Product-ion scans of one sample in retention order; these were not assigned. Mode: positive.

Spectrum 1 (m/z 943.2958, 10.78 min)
mass: [322.271, 323.274, 644.011, 324.272, 645.017, 327.229, 326.228, 877.707, 646.446, 919.942, 322.326, 325.215, 265.955, 822.708, 903.818, 525.161, 638.817, 644.468]
intensity: [1.00, 0.38, 0.28, 0.10, 0.07, 0.06, 0.04, 0.04, 0.03, 0.03, 0.03, 0.03, 0.03, 0.03, 0.03, 0.03, 0.03, 0.03]

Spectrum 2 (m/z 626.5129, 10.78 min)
mass: [329.243, 327.227, 322.271, 623.032, 325.212, 324.273, 323.274, 624.028, 541.022, 622.028, 328.231, 290.926, 245.942, 542.016, 335.203, 396.965, 471.801, 265.274]
intensity: [1.00, 0.66, 0.63, 0.63, 0.34, 0.25, 0.22, 0.21, 0.18, 0.16, 0.16, 0.16, 0.13, 0.13, 0.11, 0.11, 0.10, 0.10]

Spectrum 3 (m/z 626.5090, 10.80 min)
mass: [623.030, 327.230, 329.243, 624.029, 322.271, 330.245, 456.987, 328.230, 396.977, 541.008, 622.026, 325.214, 541.018, 345.247, 324.300, 393.973, 289.944, 332.026]
intensity: [1.00, 0.57, 0.47, 0.42, 0.38, 0.23, 0.20, 0.19, 0.19, 0.18, 0.16, 0.15, 0.15, 0.14, 0.14, 0.13, 0.12, 0.12]

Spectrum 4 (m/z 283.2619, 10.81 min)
mass: [177.160, 183.101, 227.143, 246.932, 116.979, 135.004, 117.069, 215.055, 253.008, 199.174, 222.090, 163.109, 183.119, 145.010, 167.080, 128.948, 151.005, 173.138]
intensity: [1.00, 0.92, 0.88, 0.84, 0.82, 0.82, 0.80, 0.78, 0.74, 0.73, 0.65, 0.64, 0.64, 0.62, 0.61, 0.59, 0.54, 0.54]

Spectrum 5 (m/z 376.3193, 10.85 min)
mass: [376.318, 288.913, 315.226, 354.999, 97.994, 337.265, 224.111, 283.871, 374.238, 312.131, 237.885, 374.315, 204.091, 326.249, 285.180]
intensity: [1.00, 0.17, 0.14, 0.11, 0.09, 0.08, 0.08, 0.08, 0.07, 0.07, 0.07, 0.06, 0.04, 0.04, 0.04]

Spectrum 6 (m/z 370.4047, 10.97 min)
mass: [370.404, 230.246, 308.989, 333.231, 280.898, 346.220, 305.952, 348.999, 293.143, 100.992, 269.224, 324.878, 309.211, 328.385, 310.309, 271.928, 267.090, 291.082]
intensity: [1.00, 0.17, 0.16, 0.15, 0.14, 0.13, 0.12, 0.12, 0.11, 0.11, 0.11, 0.11, 0.11, 0.11, 0.11, 0.11, 0.10, 0.10]

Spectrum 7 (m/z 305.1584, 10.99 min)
mass: [305.159, 145.099, 285.214, 177.052, 243.203, 141.019, 269.234, 121.102, 209.192, 219.981, 267.210, 153.007, 288.247, 303.226, 187.148, 162.132, 229.196, 303.153]
intensity: [1.00, 0.22, 0.22, 0.18, 0.18, 0.18, 0.16, 0.16, 0.15, 0.15, 0.15, 0.14, 0.14, 0.14, 0.14, 0.14, 0.14, 0.14]

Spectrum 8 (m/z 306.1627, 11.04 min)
mass: [287.240, 304.304, 133.103, 286.870, 186.132, 248.078, 258.230, 225.951, 161.133, 174.905, 267.158, 289.251, 109.104, 243.955, 231.210, 290.257, 271.249, 265.884]
intensity: [1.00, 0.73, 0.57, 0.53, 0.47, 0.47, 0.46, 0.42, 0.41, 0.40, 0.40, 0.40, 0.38, 0.37, 0.35, 0.34, 0.33, 0.30]

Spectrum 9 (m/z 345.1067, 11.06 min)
mass: [345.105, 156.139, 140.005, 229.027, 276.267, 343.229, 332.142, 310.176, 188.914, 250.876, 245.193, 299.229, 301.181, 324.222, 179.995, 287.210, 264.060, 262.130]
intensity: [1.00, 0.17, 0.13, 0.11, 0.10, 0.10, 0.10, 0.09, 0.09, 0.09, 0.09, 0.08, 0.08, 0.08, 0.07, 0.07, 0.07, 0.06]

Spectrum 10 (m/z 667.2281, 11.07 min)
mass: [345.105, 346.107, 156.138, 347.108, 348.105, 272.260, 274.906, 455.841, 646.592, 344.223, 135.004, 493.822, 509.001, 564.718, 226.945, 241.948, 469.776, 610.856]
intensity: [1.00, 0.21, 0.18, 0.06, 0.04, 0.04, 0.04, 0.04, 0.04, 0.04, 0.03, 0.03, 0.03, 0.03, 0.03, 0.03, 0.03, 0.03]

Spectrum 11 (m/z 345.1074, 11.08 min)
mass: [345.106, 156.140, 259.055, 184.893, 189.051, 132.986, 342.368, 342.026, 275.151, 227.134, 204.842, 335.149, 204.077, 257.121, 287.204, 221.151, 263.123, 325.140]
intensity: [1.00, 0.34, 0.07, 0.06, 0.06, 0.05, 0.05, 0.04, 0.04, 0.04, 0.04, 0.04, 0.04, 0.04, 0.04, 0.03, 0.03, 0.03]

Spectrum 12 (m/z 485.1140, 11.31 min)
mass: [485.111, 158.965, 135.004, 266.878, 207.921, 462.365, 174.080, 270.971, 278.256, 422.314, 203.009, 255.210, 350.883, 171.060, 349.252, 482.810, 332.955, 419.264]
intensity: [1.00, 0.13, 0.11, 0.10, 0.10, 0.10, 0.10, 0.09, 0.09, 0.09, 0.09, 0.09, 0.09, 0.09, 0.08, 0.08, 0.08, 0.08]

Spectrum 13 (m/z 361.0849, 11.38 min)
mass: [172.115, 116.052, 361.084, 173.118, 199.148, 150.133, 264.277, 117.071, 136.111, 346.698, 321.176, 264.937, 124.999, 210.992, 227.119, 299.061, 317.250, 105.941]
intensity: [1.00, 0.21, 0.13, 0.07, 0.07, 0.06, 0.06, 0.06, 0.06, 0.06, 0.05, 0.05, 0.05, 0.05, 0.05, 0.05, 0.05, 0.04]

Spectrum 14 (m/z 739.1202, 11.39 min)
mass: [172.115, 739.113, 401.024, 403.019, 116.052, 402.023, 173.116, 404.024, 174.107, 419.027, 737.499, 548.333, 116.104, 146.982, 736.575, 426.315, 426.821, 457.308]
intensity: [1.00, 0.77, 0.49, 0.32, 0.30, 0.14, 0.12, 0.11, 0.10, 0.06, 0.05, 0.05, 0.05, 0.04, 0.04, 0.04, 0.04, 0.04]

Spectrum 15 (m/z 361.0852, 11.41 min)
mass: [172.115, 116.052, 173.118, 254.247, 174.114, 332.215, 359.230, 338.337, 122.933, 144.866, 192.962, 210.896, 342.847, 117.071, 184.066, 97.014, 322.278, 318.279]
intensity: [1.00, 0.33, 0.12, 0.10, 0.10, 0.07, 0.06, 0.06, 0.06, 0.05, 0.05, 0.05, 0.05, 0.04, 0.04, 0.04, 0.04, 0.03]

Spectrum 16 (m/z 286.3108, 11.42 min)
mass: [286.309, 268.291, 161.138, 145.104, 125.099, 271.252, 117.091, 214.175, 185.134, 149.098, 205.937, 135.119, 173.138, 199.151, 226.265, 247.170, 229.166, 241.168]
intensity: [1.00, 0.07, 0.07, 0.07, 0.07, 0.06, 0.05, 0.05, 0.05, 0.05, 0.05, 0.05, 0.05, 0.05, 0.05, 0.05, 0.04, 0.04]

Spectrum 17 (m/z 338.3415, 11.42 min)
mass: [172.115, 116.054, 173.116, 263.246, 303.704, 174.114, 107.964, 336.283, 167.990, 170.156, 150.135, 113.983, 276.860, 266.092, 268.265, 242.921, 265.125, 252.897]
intensity: [1.00, 0.20, 0.15, 0.06, 0.06, 0.05, 0.05, 0.05, 0.05, 0.05, 0.05, 0.04, 0.04, 0.04, 0.04, 0.04, 0.04, 0.04]

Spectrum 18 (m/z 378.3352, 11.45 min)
mass: [378.337, 311.902, 331.207, 215.105, 212.144, 276.896, 376.309, 338.784, 154.933, 354.253, 339.146, 172.113, 175.952, 273.953, 337.357, 336.987, 352.047, 337.258]
intensity: [1.00, 0.17, 0.16, 0.16, 0.15, 0.13, 0.12, 0.12, 0.12, 0.12, 0.11, 0.11, 0.11, 0.11, 0.11, 0.10, 0.09, 0.09]

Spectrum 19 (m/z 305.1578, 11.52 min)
mass: [305.156, 123.121, 119.970, 303.232, 139.113, 303.146, 264.148, 188.122, 287.241, 282.913, 160.126, 161.067, 155.020, 302.305, 201.871, 109.113, 116.053, 265.735]
intensity: [1.00, 0.13, 0.13, 0.12, 0.11, 0.10, 0.09, 0.09, 0.09, 0.08, 0.08, 0.08, 0.08, 0.08, 0.08, 0.08, 0.08, 0.08]

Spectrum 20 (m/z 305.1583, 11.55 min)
mass: [305.156, 124.121, 111.046, 201.119, 203.134, 107.083, 271.251, 287.241, 138.984, 303.181, 107.974, 260.206, 303.236, 202.904, 303.292, 283.861, 203.040, 257.229]
intensity: [1.00, 0.14, 0.12, 0.12, 0.12, 0.12, 0.11, 0.11, 0.11, 0.11, 0.10, 0.10, 0.10, 0.10, 0.10, 0.10, 0.09, 0.09]

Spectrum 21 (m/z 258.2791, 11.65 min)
mass: [258.276, 239.139, 221.936, 121.063, 222.144, 156.894, 191.902, 209.955, 180.894]
intensity: [1.00, 0.35, 0.28, 0.27, 0.24, 0.19, 0.17, 0.17, 0.13]

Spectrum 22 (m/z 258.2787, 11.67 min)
mass: [258.278, 107.087, 163.150, 224.938, 149.137, 158.925, 189.040]
intensity: [1.00, 0.45, 0.40, 0.38, 0.36, 0.33, 0.30]

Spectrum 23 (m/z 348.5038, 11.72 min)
mass: [309.217, 327.236, 310.221, 334.238, 291.238, 257.213, 328.240, 157.106, 300.870, 264.905, 335.159, 222.853, 303.215, 307.259, 283.127, 305.354, 160.119, 320.837]
intensity: [1.00, 0.37, 0.31, 0.18, 0.14, 0.12, 0.12, 0.11, 0.11, 0.11, 0.10, 0.10, 0.10, 0.09, 0.08, 0.08, 0.08, 0.08]

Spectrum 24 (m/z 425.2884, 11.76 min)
mass: [425.286, 403.782, 423.447, 417.323, 313.162, 244.119, 162.946, 240.995, 405.271, 124.119, 180.957, 264.257, 343.193, 143.102, 289.089, 337.210, 422.371, 146.098]
intensity: [1.00, 0.20, 0.14, 0.13, 0.13, 0.12, 0.12, 0.12, 0.12, 0.11, 0.11, 0.11, 0.11, 0.10, 0.10, 0.10, 0.10, 0.10]

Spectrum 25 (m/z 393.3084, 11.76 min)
mass: [393.308, 226.215, 227.223, 184.074, 95.085, 391.074, 353.067, 252.154, 262.249, 301.209, 305.142, 324.748, 264.270, 361.194, 391.303, 282.297, 373.961, 335.312]
intensity: [1.00, 0.49, 0.17, 0.12, 0.10, 0.10, 0.10, 0.09, 0.09, 0.09, 0.09, 0.08, 0.08, 0.08, 0.08, 0.08, 0.08, 0.07]

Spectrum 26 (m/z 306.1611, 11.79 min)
mass: [306.160, 171.125, 177.879, 203.139, 287.126, 121.098, 264.944, 178.088, 287.239, 304.231, 209.085, 245.895, 269.224, 218.204]
intensity: [1.00, 0.64, 0.64, 0.56, 0.56, 0.49, 0.48, 0.41, 0.40, 0.40, 0.36, 0.36, 0.35, 0.28]

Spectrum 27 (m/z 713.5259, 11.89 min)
mass: [399.241, 417.252, 381.230, 400.243, 418.256, 382.236, 321.211, 339.217, 401.246, 357.227, 397.226, 340.219, 371.245, 419.257, 713.536, 403.233, 421.240, 337.273]
intensity: [1.00, 0.25, 0.21, 0.20, 0.08, 0.06, 0.05, 0.05, 0.03, 0.03, 0.02, 0.02, 0.02, 0.01, 0.01, 0.01, 0.01, 0.01]

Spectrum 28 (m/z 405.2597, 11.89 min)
mass: [337.270, 184.072, 338.268, 265.248, 403.278, 339.285, 192.959, 197.954, 264.269, 91.055, 262.265, 266.257, 367.153, 402.955, 185.074, 403.234, 403.490, 337.939]
intensity: [1.00, 0.30, 0.17, 0.07, 0.07, 0.07, 0.06, 0.05, 0.05, 0.05, 0.05, 0.05, 0.05, 0.04, 0.04, 0.04, 0.04, 0.04]

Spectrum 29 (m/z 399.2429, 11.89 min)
mass: [399.240, 382.242, 381.225, 339.216, 321.207, 357.229, 377.278, 322.213, 341.283, 173.091, 138.949, 379.337, 367.992, 337.200, 253.106, 340.219, 224.031, 241.100]
intensity: [1.00, 0.13, 0.09, 0.08, 0.08, 0.07, 0.07, 0.07, 0.06, 0.06, 0.06, 0.06, 0.05, 0.05, 0.05, 0.05, 0.05, 0.05]

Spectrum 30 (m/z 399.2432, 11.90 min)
mass: [399.240, 184.072, 339.218, 381.232, 321.214, 338.276, 205.090, 134.976, 193.128, 141.026, 311.305, 397.314, 379.764, 231.271, 378.009, 116.055, 367.989, 235.118]
intensity: [1.00, 0.20, 0.14, 0.14, 0.11, 0.10, 0.10, 0.09, 0.08, 0.08, 0.08, 0.08, 0.08, 0.08, 0.08, 0.07, 0.07, 0.07]

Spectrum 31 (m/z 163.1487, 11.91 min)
mass: [135.104, 149.119, 134.094, 146.082, 147.088, 148.113, 136.104, 161.059, 161.106, 118.970, 104.048, 145.073, 122.083, 121.043]
intensity: [1.00, 0.89, 0.80, 0.55, 0.53, 0.42, 0.42, 0.35, 0.35, 0.28, 0.27, 0.26, 0.25, 0.19]

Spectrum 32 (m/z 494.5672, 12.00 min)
mass: [494.564, 459.366, 393.057, 431.810, 475.318, 492.315, 243.296, 451.301, 412.276, 251.078, 474.321, 416.270, 242.285, 473.021, 134.999, 348.817, 492.271, 172.989]
intensity: [1.00, 0.16, 0.09, 0.09, 0.09, 0.09, 0.08, 0.08, 0.08, 0.08, 0.08, 0.08, 0.08, 0.08, 0.08, 0.08, 0.08, 0.07]

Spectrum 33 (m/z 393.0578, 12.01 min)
mass: [393.055, 172.116, 116.053, 350.303, 204.088, 264.265, 173.121, 188.967, 385.357, 370.042, 149.023, 241.060, 184.077, 358.032, 349.289, 129.144, 229.075, 352.301]
intensity: [1.00, 0.88, 0.36, 0.17, 0.15, 0.14, 0.13, 0.11, 0.10, 0.08, 0.08, 0.08, 0.08, 0.08, 0.07, 0.07, 0.07, 0.07]

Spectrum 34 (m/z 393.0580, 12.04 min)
mass: [393.054, 172.115, 184.072, 116.055, 173.121, 204.088, 205.093, 350.300, 188.969, 264.266, 172.184, 349.244, 152.120, 189.966, 337.266, 117.052, 371.260, 149.021]
intensity: [1.00, 0.94, 0.30, 0.22, 0.22, 0.19, 0.16, 0.14, 0.13, 0.12, 0.09, 0.09, 0.08, 0.08, 0.08, 0.08, 0.08, 0.07]

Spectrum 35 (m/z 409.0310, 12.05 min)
mass: [184.072, 264.268, 124.999, 350.305, 356.794, 289.170, 398.830, 398.333, 270.974, 272.864, 341.889, 242.155, 328.763, 407.349, 265.281, 349.337, 100.988, 407.264]
intensity: [1.00, 0.36, 0.17, 0.14, 0.11, 0.10, 0.10, 0.10, 0.10, 0.10, 0.09, 0.09, 0.09, 0.09, 0.08, 0.08, 0.08, 0.08]

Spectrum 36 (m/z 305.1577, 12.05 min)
mass: [305.155, 247.210, 160.996, 287.241, 123.114, 238.905, 285.217, 249.179]
intensity: [1.00, 0.11, 0.09, 0.08, 0.07, 0.07, 0.07, 0.05]

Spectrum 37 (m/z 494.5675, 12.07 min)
mass: [494.564, 184.171, 270.320, 475.730, 426.820, 162.946, 288.923, 173.078, 356.903, 476.781, 424.816, 274.827, 264.280, 492.545, 261.161, 492.311, 213.081, 427.186]
intensity: [1.00, 0.09, 0.09, 0.08, 0.08, 0.08, 0.08, 0.07, 0.07, 0.07, 0.07, 0.07, 0.06, 0.06, 0.06, 0.06, 0.06, 0.06]

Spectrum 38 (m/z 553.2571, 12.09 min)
mass: [553.254, 415.872, 538.493, 157.103, 419.284, 219.016, 515.337, 550.324, 162.099, 403.186, 551.319, 551.667, 194.941, 325.197, 358.005, 550.639, 135.001, 505.325]
intensity: [1.00, 0.10, 0.09, 0.09, 0.08, 0.08, 0.08, 0.08, 0.08, 0.08, 0.08, 0.07, 0.07, 0.07, 0.07, 0.07, 0.07, 0.07]

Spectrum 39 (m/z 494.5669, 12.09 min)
mass: [494.565, 339.329, 271.315, 421.316, 427.836, 426.824, 288.923, 451.026, 456.240, 398.230, 324.293, 292.956, 314.840, 290.922, 192.114, 326.274, 429.885, 309.335]
intensity: [1.00, 0.12, 0.10, 0.10, 0.09, 0.09, 0.09, 0.09, 0.09, 0.08, 0.08, 0.08, 0.08, 0.08, 0.08, 0.08, 0.08, 0.07]

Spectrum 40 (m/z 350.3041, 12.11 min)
mass: [309.216, 350.299, 140.054, 311.229, 303.236, 141.052, 310.224, 327.235, 183.106, 176.895, 329.236, 259.068, 289.258, 167.995, 281.218, 267.154, 189.056, 223.100]
intensity: [1.00, 0.85, 0.19, 0.16, 0.15, 0.15, 0.15, 0.14, 0.13, 0.12, 0.11, 0.11, 0.11, 0.11, 0.11, 0.10, 0.10, 0.10]

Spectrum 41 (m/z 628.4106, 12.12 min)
mass: [628.404, 626.537, 350.297, 314.907, 624.029, 421.901, 569.932, 459.980, 134.999, 331.011, 337.264, 430.905, 448.915, 536.163, 288.250, 364.914, 172.119, 156.137]
intensity: [1.00, 0.18, 0.16, 0.16, 0.15, 0.15, 0.15, 0.14, 0.14, 0.14, 0.14, 0.14, 0.14, 0.14, 0.14, 0.14, 0.13, 0.13]

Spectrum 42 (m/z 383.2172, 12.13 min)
mass: [172.115, 383.218, 116.053, 364.747, 167.993, 156.141, 294.942, 172.145, 174.111, 245.125, 264.276, 313.208, 243.945, 381.204, 311.945, 343.784, 338.355, 252.195]
intensity: [1.00, 0.43, 0.19, 0.13, 0.13, 0.12, 0.12, 0.12, 0.11, 0.11, 0.11, 0.11, 0.10, 0.10, 0.09, 0.09, 0.08, 0.08]

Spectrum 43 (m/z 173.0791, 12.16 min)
mass: [173.078, 160.099, 134.094, 88.010, 132.003, 119.024, 148.972, 144.082, 163.089, 110.056]
intensity: [1.00, 0.14, 0.14, 0.11, 0.11, 0.11, 0.10, 0.08, 0.08, 0.05]

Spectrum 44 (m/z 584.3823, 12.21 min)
mass: [584.384, 582.426, 581.415, 335.260, 181.094, 541.189, 243.942, 283.244, 424.747, 435.166, 240.034, 284.257, 397.230, 426.311, 552.283, 540.023, 203.182, 542.179]
intensity: [1.00, 0.40, 0.34, 0.23, 0.18, 0.17, 0.17, 0.16, 0.15, 0.15, 0.15, 0.14, 0.14, 0.14, 0.14, 0.14, 0.14, 0.14]

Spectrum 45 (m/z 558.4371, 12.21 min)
mass: [558.437, 256.262, 257.263, 303.184, 102.091, 196.116, 543.437, 211.104, 184.069, 213.241, 288.920, 324.200, 153.000, 422.887, 540.427, 486.341, 257.292, 553.752]
intensity: [1.00, 0.80, 0.32, 0.07, 0.06, 0.05, 0.05, 0.05, 0.05, 0.05, 0.05, 0.05, 0.05, 0.05, 0.04, 0.04, 0.04, 0.04]

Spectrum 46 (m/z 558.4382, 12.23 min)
mass: [256.263, 558.436, 257.267, 102.091, 258.268, 540.423, 398.346, 212.238, 203.088, 541.432, 221.101, 257.878, 556.369, 539.302, 121.013, 238.253, 382.316, 238.106]
intensity: [1.00, 0.92, 0.23, 0.05, 0.03, 0.02, 0.02, 0.02, 0.02, 0.02, 0.01, 0.01, 0.01, 0.01, 0.01, 0.01, 0.01, 0.01]

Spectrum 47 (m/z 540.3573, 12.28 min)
mass: [540.355, 417.262, 497.283, 534.851, 268.082, 123.081, 538.387, 429.328, 228.228, 510.510, 418.320, 537.527, 269.868, 265.962, 270.319, 479.353, 282.307, 537.631]
intensity: [1.00, 0.16, 0.14, 0.13, 0.13, 0.12, 0.12, 0.11, 0.11, 0.11, 0.11, 0.11, 0.11, 0.10, 0.10, 0.10, 0.10, 0.10]

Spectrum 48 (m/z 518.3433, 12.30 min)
mass: [518.346, 516.346, 515.393, 501.681, 486.293, 317.208, 264.138, 467.463, 394.277, 502.306, 480.286, 250.923, 243.942, 453.914, 516.434, 354.325, 405.804, 475.305]
intensity: [1.00, 0.35, 0.24, 0.14, 0.14, 0.13, 0.13, 0.12, 0.12, 0.12, 0.11, 0.11, 0.11, 0.11, 0.10, 0.10, 0.10, 0.10]

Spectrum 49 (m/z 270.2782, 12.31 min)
mass: [270.279, 93.069, 161.135, 216.183, 151.144, 189.159, 117.958, 135.008, 155.144, 174.130, 173.128, 258.073, 217.200, 215.184, 119.087, 149.130, 231.004, 167.062]
intensity: [1.00, 0.16, 0.12, 0.12, 0.11, 0.11, 0.11, 0.10, 0.10, 0.10, 0.10, 0.09, 0.09, 0.09, 0.08, 0.08, 0.07, 0.07]

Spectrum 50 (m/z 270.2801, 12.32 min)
mass: [270.279, 189.193, 199.950, 187.149, 203.040, 136.128, 161.136, 175.148, 172.119, 268.206, 119.084, 217.197, 105.074, 159.120, 246.942, 149.140, 230.895, 245.131]
intensity: [1.00, 0.06, 0.06, 0.06, 0.06, 0.06, 0.05, 0.05, 0.05, 0.05, 0.05, 0.05, 0.05, 0.05, 0.05, 0.05, 0.05, 0.05]

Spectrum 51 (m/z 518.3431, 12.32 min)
mass: [518.343, 515.371, 516.358, 516.400, 433.317, 292.064, 270.313, 158.957, 212.231, 354.325, 451.238, 294.320, 479.175, 385.787, 347.235, 414.133, 200.947, 433.006]
intensity: [1.00, 0.24, 0.22, 0.16, 0.15, 0.13, 0.12, 0.12, 0.11, 0.11, 0.11, 0.11, 0.11, 0.11, 0.10, 0.10, 0.10, 0.10]

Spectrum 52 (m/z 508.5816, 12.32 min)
mass: [508.581, 381.328, 505.549, 217.159, 173.078, 507.049, 446.263, 425.194, 445.166, 488.234, 326.189, 378.326, 421.259, 471.244, 240.267, 252.277, 304.940, 311.295]
intensity: [1.00, 0.12, 0.10, 0.10, 0.10, 0.09, 0.09, 0.08, 0.08, 0.08, 0.08, 0.08, 0.08, 0.07, 0.07, 0.07, 0.07, 0.07]

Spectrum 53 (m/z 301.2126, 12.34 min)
mass: [301.211, 258.249, 276.266, 259.261, 263.252, 284.126, 239.237, 240.242, 257.247, 177.123, 218.872, 299.216, 223.005, 261.138, 222.227, 275.260, 257.907, 165.049]
intensity: [1.00, 0.20, 0.18, 0.14, 0.12, 0.12, 0.11, 0.11, 0.10, 0.09, 0.09, 0.08, 0.08, 0.08, 0.07, 0.07, 0.07, 0.05]

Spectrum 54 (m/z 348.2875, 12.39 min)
mass: [348.285, 309.219, 335.163, 195.177, 203.866, 171.117, 302.097, 184.073, 307.266, 310.221, 289.248, 305.222, 335.101]
intensity: [1.00, 0.51, 0.31, 0.28, 0.28, 0.28, 0.23, 0.22, 0.21, 0.21, 0.19, 0.13, 0.13]

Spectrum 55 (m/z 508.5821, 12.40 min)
mass: [508.582, 306.022, 257.297, 467.828, 340.126, 270.984, 379.264, 167.992, 474.315, 480.426, 191.993, 302.931, 226.948, 256.292, 135.001, 375.066, 184.069, 223.968]
intensity: [1.00, 0.13, 0.10, 0.09, 0.09, 0.09, 0.08, 0.08, 0.08, 0.08, 0.07, 0.07, 0.07, 0.07, 0.07, 0.07, 0.06, 0.06]

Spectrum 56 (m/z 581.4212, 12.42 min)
mass: [282.274, 251.895, 579.330, 379.907, 579.005, 518.926, 528.303, 239.170, 522.992, 224.019, 579.043, 317.218, 156.177, 578.549, 326.310, 579.278, 290.946, 328.219]
intensity: [1.00, 0.93, 0.93, 0.82, 0.81, 0.79, 0.79, 0.78, 0.78, 0.75, 0.75, 0.72, 0.66, 0.66, 0.61, 0.61, 0.60, 0.60]

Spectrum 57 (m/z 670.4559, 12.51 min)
mass: [670.455, 390.855, 400.336, 360.753, 150.129, 463.188, 426.329, 667.175, 226.958, 514.057, 241.243, 132.961, 631.551, 605.826, 533.909, 630.911, 660.672, 424.904]
intensity: [1.00, 0.05, 0.04, 0.04, 0.03, 0.03, 0.03, 0.03, 0.03, 0.03, 0.03, 0.03, 0.03, 0.03, 0.03, 0.03, 0.03, 0.03]

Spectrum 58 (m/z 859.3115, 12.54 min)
mass: [172.115, 480.547, 859.316, 116.055, 483.115, 485.114, 173.115, 481.553, 839.712, 174.108, 484.111, 234.095, 677.682, 226.967, 477.344, 507.679, 107.083, 280.306]
intensity: [1.00, 0.86, 0.39, 0.27, 0.24, 0.23, 0.19, 0.19, 0.17, 0.14, 0.14, 0.13, 0.12, 0.12, 0.11, 0.10, 0.10, 0.09]

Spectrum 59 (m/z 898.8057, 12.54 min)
mass: [522.598, 523.601, 524.607, 172.115, 525.596, 835.664, 520.579, 173.118, 898.803, 366.251, 673.719, 698.827, 524.497, 321.202, 200.955, 226.950, 518.559, 523.464]
intensity: [1.00, 0.50, 0.11, 0.06, 0.04, 0.03, 0.03, 0.03, 0.03, 0.02, 0.02, 0.02, 0.02, 0.02, 0.02, 0.02, 0.02, 0.02]

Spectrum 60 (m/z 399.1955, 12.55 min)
mass: [172.116, 116.053, 399.193, 173.119, 174.112, 184.074, 264.269, 117.054, 345.222, 336.985, 378.026, 118.927, 370.311, 118.045, 171.986, 233.189]
intensity: [1.00, 0.24, 0.12, 0.09, 0.05, 0.04, 0.03, 0.03, 0.01, 0.01, 0.01, 0.01, 0.01, 0.01, 0.01, 0.01]

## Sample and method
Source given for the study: mixed oral bacterial isolates
Mass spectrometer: maXis
Run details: material: biofilm extract
Data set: LCMS data from oral isolates during in vitro metabolism of sugar and lactate
